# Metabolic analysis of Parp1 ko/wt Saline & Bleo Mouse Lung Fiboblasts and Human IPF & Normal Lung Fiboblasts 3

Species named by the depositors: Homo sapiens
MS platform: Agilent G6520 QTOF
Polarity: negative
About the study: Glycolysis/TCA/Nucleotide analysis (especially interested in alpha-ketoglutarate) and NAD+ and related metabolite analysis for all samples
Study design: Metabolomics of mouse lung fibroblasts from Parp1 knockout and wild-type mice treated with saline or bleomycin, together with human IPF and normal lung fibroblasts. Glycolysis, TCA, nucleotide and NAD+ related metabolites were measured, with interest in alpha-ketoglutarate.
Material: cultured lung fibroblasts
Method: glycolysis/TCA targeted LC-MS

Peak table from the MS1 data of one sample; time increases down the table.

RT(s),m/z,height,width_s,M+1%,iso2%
714,388.131,7.0e2,28,-,-
716,316.062,7.4e2,31,-,-
716,195.811,7.1e2,28,-,-
717,1176.232,9.0e2,16,-,-
717,325.019,7.8e2,13,-,-
717,142.019,7.2e2,18,-,-
717,269.248,6.0e2,7,-,-
717,1007.987,5.5e2,30,-,-
717,882.024,5.1e2,57,-,-
718,286.912,4.9e2,6,-,-
719,978.974,5.7e2,69,-,-
719,317.088,5.1e2,15,-,-
720,115.040,6.1e2,19,-,-
720,192.066,4.9e2,13,-,-
721,158.082,5.1e2,17,-,-
722,232.924,7.8e2,9,-,-
722,262.060,6.2e2,31,-,-
722,347.091,4.9e2,11,-,-
724,755.982,1.0e3,22,-,-
725,487.286,5.5e2,13,-,-
726,939.999,5.8e2,31,-,-
726,173.958,5.1e2,9,-,-
727,132.898,7.0e2,5,-,-
727,270.940,6.2e2,7,-,-
727,423.091,6.1e2,9,-,-
728,250.038,7.4e2,22,-,-
728,258.922,5.2e2,5,-,-
729,195.808,7.5e2,23,-,-
729,325.013,7.2e2,12,-,-
730,286.911,5.8e2,20,-,-
731,199.169,6.2e2,27,-,-
731,487.278,5.5e2,14,-,-
731,135.035,5.1e2,13,-,-
734,116.070,6.8e2,11,-,-
735,142.023,5.6e2,8,-,-
736,227.201,9.4e2,21,-,-
736,132.901,5.7e2,24,-,-
737,192.958,6.3e2,19,-,-
738,1007.986,5.3e2,5,-,-
740,195.809,1.0e3,24,-,-
